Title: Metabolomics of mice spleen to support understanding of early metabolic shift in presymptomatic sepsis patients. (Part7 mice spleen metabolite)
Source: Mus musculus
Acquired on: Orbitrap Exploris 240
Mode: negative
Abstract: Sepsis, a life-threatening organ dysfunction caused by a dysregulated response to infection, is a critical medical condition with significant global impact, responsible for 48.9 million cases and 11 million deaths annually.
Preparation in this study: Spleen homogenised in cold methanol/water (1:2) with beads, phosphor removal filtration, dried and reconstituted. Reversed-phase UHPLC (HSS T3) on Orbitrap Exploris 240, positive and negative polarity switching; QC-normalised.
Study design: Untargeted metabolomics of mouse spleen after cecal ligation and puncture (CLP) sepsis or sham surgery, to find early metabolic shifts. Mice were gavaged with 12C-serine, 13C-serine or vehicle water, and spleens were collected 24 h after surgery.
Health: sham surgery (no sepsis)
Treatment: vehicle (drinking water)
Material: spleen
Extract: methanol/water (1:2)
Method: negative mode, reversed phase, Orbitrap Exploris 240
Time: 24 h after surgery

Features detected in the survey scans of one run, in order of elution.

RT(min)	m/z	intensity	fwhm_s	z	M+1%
1.23	71.014	7.6e4	7	-	-
1.23	154.015	7.5e4	3	-	-
1.23	144.952	6.5e4	3	-	-
1.23	147.043	6.1e4	3	-	-
1.23	354.073	5.7e4	3	-	-
1.24	367.105	4.0e5	4	-	-
1.24	259.105	2.9e5	5	-	-
1.24	217.048	2.4e5	5	-	-
1.24	347.018	1.8e5	3	-	-
1.24	393.132	1.8e5	2	-	-
1.24	346.011	1.3e5	3	-	-
1.24	366.109	1.2e5	5	-	-
1.24	181.072	1.1e5	5	-	-
1.24	383.100	9.8e4	2	-	-
1.24	224.803	9.6e4	3	-	-
1.24	369.122	9.0e4	3	-	-
1.24	161.046	7.2e4	7	-	-
1.24	253.979	7.0e4	3	-	-
1.24	268.105	4.4e4	6	-	-
1.25	260.137	2.9e5	5	-	-
1.25	235.942	1.9e5	4	-	-
1.25	237.939	7.1e4	3	-	-
1.25	242.052	6.6e4	5	-	-
1.25	226.802	5.1e4	3	-	-
1.26	333.178	4.0e5	3	1	16
1.26	275.054	3.5e5	3	-	-
1.26	239.077	1.5e5	3	-	-
1.26	353.070	1.3e5	3	-	-
1.26	283.105	1.1e5	3	-	-
1.26	139.985	1.1e5	3	-	-
1.26	277.051	1.1e5	3	-	-
1.26	377.868	8.5e4	2	-	-
1.26	288.132	8.3e4	2	-	-
1.26	427.127	6.2e4	3	-	-
1.26	102.934	6.2e4	24	-	-
1.26	339.110	5.0e4	3	-	-
1.27	260.089	4.1e5	7	-	-
1.27	209.067	3.6e5	3	1	9
1.27	194.103	2.8e5	3	-	-
1.27	246.874	2.4e5	4	-	-
1.27	247.041	2.4e5	3	-	-
1.27	119.035	1.6e5	5	-	-
1.27	397.116	1.6e5	3	-	-
1.27	101.024	1.3e5	6	-	-
1.27	209.909	1.2e5	3	-	-
1.27	256.050	8.8e4	5	-	-
1.27	316.026	8.2e4	3	-	-
1.27	88.040	7.2e4	3	-	-
1.27	219.937	5.9e4	3	-	-
1.27	151.061	5.6e4	3	-	-
1.27	218.930	5.2e4	3	-	-
1.27	264.935	5.1e4	3	-	-
1.27	352.988	4.8e4	2	-	-
1.28	308.099	2.7e5	3	1	13
1.28	230.126	2.2e5	3	-	-
1.28	287.148	7.6e4	3	-	-
1.29	244.877	3.8e5	4	-	-
1.29	303.921	3.5e5	3	1	9
1.29	267.945	2.9e5	3	-	-
1.29	157.845	1.8e5	4	-	-
1.29	269.942	1.1e5	3	-	-
1.29	180.974	1.0e5	17	-	-
1.29	277.973	7.0e4	4	-	-
1.29	297.955	6.7e4	3	-	-
1.29	208.901	6.5e4	3	-	-
1.29	339.898	6.4e4	3	-	-
1.29	341.895	6.3e4	3	-	-
1.29	116.035	5.7e4	3	-	-
1.30	164.836	3.2e5	4	-	-
1.30	272.054	2.7e5	6	1	7
1.30	197.808	2.5e5	3	-	-
1.30	205.840	2.0e5	3	-	-
1.30	207.837	1.9e5	3	-	-
1.30	195.811	1.8e5	3	-	-
1.30	350.071	1.5e5	3	-	-
1.30	333.932	1.4e5	3	-	-
1.30	257.819	1.2e5	10	-	-
1.30	329.948	1.2e5	3	-	-
1.30	183.848	1.2e5	3	-	-
1.30	199.805	1.1e5	5	-	-
1.30	236.078	1.0e5	3	-	-
1.30	335.929	9.8e4	3	-	-
1.30	293.971	9.0e4	5	-	-
1.30	331.945	7.6e4	4	-	-
1.30	185.845	7.5e4	3	-	-
1.30	293.013	7.5e4	3	-	-
1.30	128.878	7.2e4	3	-	-
1.30	163.847	7.1e4	3	-	-
1.30	161.850	7.1e4	3	-	-
1.30	189.858	6.5e4	3	-	-
1.30	174.089	6.2e4	3	-	-
1.30	158.847	5.8e4	4	-	-
1.30	234.056	5.4e4	3	-	-
1.30	299.074	5.2e4	3	-	-
1.31	237.934	2.3e5	3	-	-
1.31	202.084	2.0e5	3	-	-
1.31	255.822	1.2e5	10	-	-
1.31	207.045	9.8e4	3	-	-
1.31	187.861	9.4e4	3	-	-
1.31	196.941	5.3e4	52	-	-
1.31	213.889	4.6e4	7	-	-
1.33	257.072	1.9e5	3	-	-
1.33	110.985	1.4e5	2	-	-
1.33	247.963	1.2e5	3	-	-
1.33	149.046	7.8e4	3	-	-
1.33	344.948	7.7e4	5	-	-
1.33	380.925	5.9e4	3	-	-
1.33	308.971	5.8e4	4	-	-
1.33	346.945	4.5e4	5	-	-
1.34	220.083	1.4e5	4	-	-
1.34	266.088	1.4e5	3	-	-
1.34	299.937	1.1e5	3	-	-
1.34	269.927	8.4e4	3	-	-
1.34	271.924	7.3e4	3	-	-
1.34	152.996	7.1e4	3	-	-
1.34	301.935	6.6e4	3	-	-
1.34	361.010	5.6e4	2	-	-
1.35	345.864	3.3e5	3	1	14
1.35	459.940	2.1e5	3	1	16
1.35	274.919	1.9e5	3	-	-
1.35	283.939	1.8e5	4	-	-
1.35	422.107	1.7e5	3	-	-
1.35	423.963	1.7e5	3	-	-
1.35	313.881	1.6e5	3	-	-
1.35	369.898	1.2e5	3	-	-
1.35	284.947	1.2e5	3	-	-
1.35	414.013	1.2e5	2	-	-
1.35	254.986	1.1e5	3	-	-
1.35	349.857	1.1e5	3	-	-
1.35	310.895	1.0e5	3	-	-
1.35	384.003	1.0e5	3	-	-
1.35	279.945	8.7e4	3	-	-
1.35	307.892	8.7e4	3	-	-
1.35	377.049	8.2e4	3	-	-
1.35	263.961	8.0e4	4	-	-
1.35	271.915	6.7e4	4	-	-
1.35	276.916	5.6e4	3	-	-
1.35	365.005	5.1e4	4	-	-
1.35	382.922	5.0e4	3	-	-
1.35	312.892	5.0e4	3	-	-
1.36	301.163	3.3e5	3	1	12
1.36	152.002	2.5e5	3	-	-
1.36	262.105	2.3e5	3	-	-
1.36	110.976	1.4e5	3	-	-
1.36	368.059	1.4e5	3	-	-
1.37	215.905	2.9e5	3	-	-
1.37	217.902	2.0e5	3	-	-
1.37	179.928	1.9e5	3	-	-
1.37	274.152	1.7e5	3	-	-
1.37	157.037	1.7e5	3	-	-
1.37	288.132	1.6e5	3	-	-
1.37	170.833	1.0e5	10	-	-
1.37	168.836	6.7e4	12	-	-
1.37	181.925	6.7e4	3	-	-
1.37	172.830	5.2e4	9	-	-
1.37	225.934	5.2e4	3	-	-
1.38	136.863	1.7e5	9	-	-
1.38	170.941	1.4e5	57	-	-
1.38	154.947	8.3e4	56	-	-
1.38	270.121	8.0e4	3	-	-
1.38	189.957	7.9e4	3	-	-
1.38	289.115	6.3e4	3	-	-
1.39	273.121	4.0e5	3	-	-
1.39	215.160	3.6e5	3	-	-
1.39	313.953	2.9e5	3	-	-
1.39	105.019	1.7e5	3	-	-
1.39	152.120	1.7e5	3	-	-
1.39	315.950	1.6e5	3	-	-
1.39	323.982	1.3e5	3	-	-
1.39	126.881	1.3e5	6	-	-
1.39	339.838	1.2e5	11	1	20
1.39	334.011	1.0e5	3	-	-
1.39	128.878	9.2e4	5	-	-
1.39	134.988	9.1e4	17	-	-
1.39	136.910	9.1e4	6	-	-
1.39	170.871	9.0e4	6	-	-
1.39	172.868	6.9e4	6	-	-
1.39	349.868	6.8e4	9	-	-
1.39	180.900	6.3e4	7	-	-
1.39	238.859	4.4e4	14	-	-
1.40	206.103	1.6e5	3	-	-
1.40	146.082	1.0e5	3	-	-
1.42	217.866	3.3e5	6	-	-
1.42	127.870	2.7e5	6	-	-
1.42	348.859	1.9e5	15	-	-
1.42	304.870	1.8e5	16	1	13
1.42	219.846	1.5e5	10	-	-
1.42	215.067	1.5e5	3	-	-
1.42	221.843	9.3e4	11	-	-
1.42	219.863	7.4e4	5	-	-
1.42	209.834	7.2e4	6	-	-
1.42	274.859	7.1e4	10	1	21
1.42	511.793	5.1e4	6	-	-
1.42	271.924	4.7e4	3	-	-
1.43	131.046	7.0e4	4	-	-
1.43	321.966	5.2e4	3	-	-
1.43	465.787	4.9e4	7	1	24
1.43	263.961	4.9e4	3	-	-
1.43	187.874	4.6e4	7	-	-
1.44	235.040	2.7e5	3	-	-
1.44	111.020	1.9e5	2	-	-
1.44	343.995	1.6e5	4	1	16
1.45	389.168	1.5e5	3	-	-
1.45	307.987	6.0e4	3	-	-
1.45	243.062	5.8e4	3	-	-
1.45	168.030	4.7e4	3	-	-
1.45	343.964	4.6e4	2	-	-
1.45	291.956	4.4e4	3	-	-
1.46	185.057	3.6e5	3	-	-
1.46	283.942	2.8e5	3	-	-
1.46	304.000	2.1e5	3	-	-
1.46	293.971	2.0e5	3	-	-
1.46	285.940	1.7e5	3	-	-
1.46	88.040	1.5e5	3	-	-
1.46	115.088	9.8e4	2	-	-
1.46	257.995	9.2e4	3	-	-
1.46	276.114	8.4e4	3	-	-
1.46	248.974	7.1e4	3	-	-
1.46	295.968	6.4e4	3	-	-
1.46	133.992	4.9e4	3	-	-
1.47	328.037	3.6e5	3	-	-
1.47	283.078	3.1e5	3	-	-
1.47	274.105	2.5e5	3	-	-
1.47	220.083	2.2e5	3	-	-
1.47	417.917	1.9e5	3	-	-
1.47	260.089	1.8e5	3	-	-
1.47	160.062	1.6e5	3	-	-
1.47	259.987	1.6e5	3	-	-
1.47	119.035	1.3e5	3	-	-
1.47	267.994	1.2e5	3	-	-
1.47	266.088	1.1e5	3	-	-
1.47	249.957	8.3e4	3	-	-
1.47	239.930	7.5e4	5	-	-
1.47	259.003	6.3e4	3	-	-
1.47	308.099	6.2e4	4	-	-
1.47	101.024	6.0e4	4	-	-
1.47	258.979	5.4e4	3	-	-
1.48	308.971	1.4e5	3	-	-
1.48	319.000	1.0e5	4	-	-
1.50	344.947	1.5e5	4	1	13
1.50	565.048	1.1e5	6	1	19
1.50	354.976	8.9e4	4	-	-
1.50	365.005	7.0e4	3	-	-
1.51	155.874	2.5e5	4	-	-
1.51	273.911	2.1e5	3	-	-
1.51	219.845	1.6e5	4	-	-
1.51	157.872	1.5e5	4	-	-
1.51	229.874	1.5e5	4	-	-
1.51	237.934	1.5e5	3	-	-
1.51	275.908	1.5e5	3	-	-
1.51	197.808	1.2e5	4	-	-
1.51	221.842	1.2e5	3	-	-
1.51	255.822	9.3e4	4	-	-
1.51	170.833	7.9e4	4	-	-
1.51	239.903	7.8e4	4	-	-
1.51	180.900	7.6e4	4	-	-
1.51	231.871	6.5e4	4	-	-
1.52	197.902	3.6e5	5	-	-
1.52	161.850	1.8e5	3	-	-
1.52	238.875	1.7e5	2	-	-
1.52	209.834	1.7e5	3	-	-
1.52	163.847	1.6e5	3	-	-
1.52	219.863	1.4e5	3	-	-
1.52	173.926	1.3e5	4	-	-
1.52	187.874	1.3e5	3	-	-
1.52	123.902	1.3e5	3	-	-
1.52	195.811	1.1e5	4	-	-
1.52	228.846	1.1e5	2	-	-
1.52	199.899	1.1e5	4	-	-
1.52	179.936	1.0e5	5	-	-
1.52	189.871	1.0e5	3	-	-
1.52	129.867	9.2e4	3	-	-
1.52	119.907	9.2e4	3	-	-
1.52	153.913	8.9e4	3	-	-
1.52	257.819	8.4e4	4	-	-
1.52	85.947	8.2e4	5	-	-
1.52	223.902	7.5e4	3	-	-
1.52	240.872	6.9e4	2	-	-
1.52	133.907	6.6e4	3	-	-
1.52	257.914	6.6e4	4	-	-
1.52	230.843	6.6e4	2	-	-
1.52	213.873	6.6e4	3	-	-
1.52	123.878	6.2e4	3	-	-
1.52	165.844	5.5e4	2	-	-
1.52	143.884	5.1e4	3	-	-
1.52	283.856	4.7e4	2	-	-
1.53	445.053	3.8e5	3	-	-
1.53	129.936	2.9e5	4	1	6
1.53	116.929	2.9e5	37	-	-
1.53	144.923	1.1e5	4	-	-
1.54	302.055	3.9e5	3	-	-
1.54	233.078	3.8e5	2	-	-
1.54	111.008	3.2e5	3	-	-
1.54	222.098	3.0e5	3	-	-
1.54	232.931	2.9e5	3	-	-
1.54	192.034	2.3e5	2	-	-
1.54	188.942	2.1e5	3	-	-
1.54	246.110	1.8e5	4	-	-
1.54	143.952	1.2e5	3	-	-
1.54	157.931	9.2e4	4	-	-
1.54	253.050	5.6e4	4	-	-
1.54	189.946	5.3e4	3	-	-
1.56	219.099	3.7e5	4	-	-
1.56	260.089	3.0e5	3	-	-
1.56	85.030	2.8e5	5	-	-
1.56	128.035	2.6e5	3	-	-
1.56	145.062	2.4e5	4	-	-
1.56	248.071	2.2e5	4	-	-
1.56	229.083	2.2e5	2	-	-
1.56	250.003	1.3e5	3	-	-
1.56	175.025	1.2e5	3	-	-
1.56	229.937	1.1e5	4	-	-
1.56	201.071	1.1e5	3	-	-
1.56	185.947	8.5e4	4	-	-
1.56	87.009	8.0e4	3	-	-
1.56	185.022	7.6e4	3	-	-
1.56	141.936	6.1e4	3	-	-
1.56	112.012	6.0e4	3	-	-
1.56	242.151	5.8e4	2	-	-
1.56	313.937	4.6e4	3	-	-
1.56	189.940	4.6e4	3	-	-
1.57	71.014	3.4e5	3	-	-
1.57	383.047	1.9e5	3	-	-
1.57	236.005	1.7e5	6	-	-
1.57	355.009	1.6e5	3	-	-
1.57	219.015	1.6e5	3	-	-
1.57	331.948	1.3e5	3	-	-
1.57	162.982	1.2e5	7	-	-
1.57	237.025	1.1e5	3	-	-
1.57	83.014	9.6e4	3	-	-
1.57	113.989	9.1e4	5	-	-
1.57	421.075	9.0e4	2	-	-
1.57	103.004	7.8e4	2	-	-
1.57	145.014	6.1e4	3	-	-
1.57	145.942	4.9e4	29	-	-
1.57	73.029	4.5e4	3	-	-
1.58	102.949	3.1e5	35	-	-
1.58	289.937	1.8e5	5	-	-
1.58	435.958	1.7e5	3	-	-
1.58	471.935	1.7e5	2	-	-
1.58	335.942	1.2e5	6	-	-
1.58	306.989	8.9e4	3	-	-
1.58	272.934	7.8e4	3	-	-
1.58	453.924	6.3e4	3	-	-
1.58	353.055	4.7e4	4	-	-
1.59	358.045	3.7e5	3	1	13
1.59	325.914	1.6e5	8	-	-
1.59	279.908	1.6e5	8	-	-
1.59	102.934	7.9e4	12	-	-
1.59	351.861	5.6e4	5	-	-
1.59	281.905	4.6e4	8	-	-
1.59	353.858	4.5e4	4	-	-
1.60	115.004	1.6e5	4	-	-
1.60	297.874	4.4e4	7	-	-
1.61	221.902	9.1e4	3	-	-
1.61	257.879	5.0e4	3	-	-
1.62	329.008	5.7e4	4	-	-
1.62	328.000	4.8e4	3	-	-
1.66	255.822	7.3e4	14	-	-
1.67	257.819	7.7e4	14	-	-
1.67	533.222	6.8e4	4	1	23
1.68	249.055	5.2e4	5	-	-
1.70	129.936	4.0e5	3	-	-
1.70	144.923	2.0e5	3	-	-
1.70	173.926	1.8e5	3	-	-
1.70	123.902	1.3e5	5	-	-
1.70	85.947	1.2e5	3	-	-
1.70	119.908	1.0e5	3	-	-
1.70	101.934	8.7e4	3	-	-
1.70	115.921	6.6e4	3	-	-
1.70	134.895	5.4e4	3	-	-
1.70	99.926	4.8e4	3	-	-
1.70	130.936	4.4e4	3	-	-
1.71	460.205	5.0e4	4	-	-
1.72	270.911	8.4e4	3	-	-
1.72	146.046	7.9e4	4	-	-
1.72	280.940	5.6e4	4	-	-
1.72	272.908	5.3e4	3	-	-
1.72	656.715	5.0e4	9	-	-
1.75	129.936	3.7e5	3	-	-
1.75	163.847	2.0e5	11	-	-
1.75	161.850	2.0e5	11	-	-
1.75	187.874	1.9e5	10	-	-
1.75	199.899	1.8e5	11	-	-
1.75	123.902	1.6e5	21	-	-
1.75	153.913	1.6e5	10	-	-
1.75	209.834	1.5e5	11	-	-
1.75	189.870	1.3e5	11	-	-
1.75	223.902	1.2e5	11	-	-
1.75	179.936	1.2e5	28	-	-
1.75	238.875	1.1e5	10	-	-
1.75	213.873	9.8e4	11	-	-
1.75	293.885	9.2e4	10	-	-
1.75	303.913	8.6e4	11	-	-
1.75	123.878	8.4e4	10	-	-
1.75	248.904	8.4e4	11	-	-
1.75	265.890	7.9e4	10	-	-
1.75	165.844	7.0e4	10	-	-
1.75	143.884	7.0e4	12	-	-
1.75	252.916	6.5e4	10	-	-
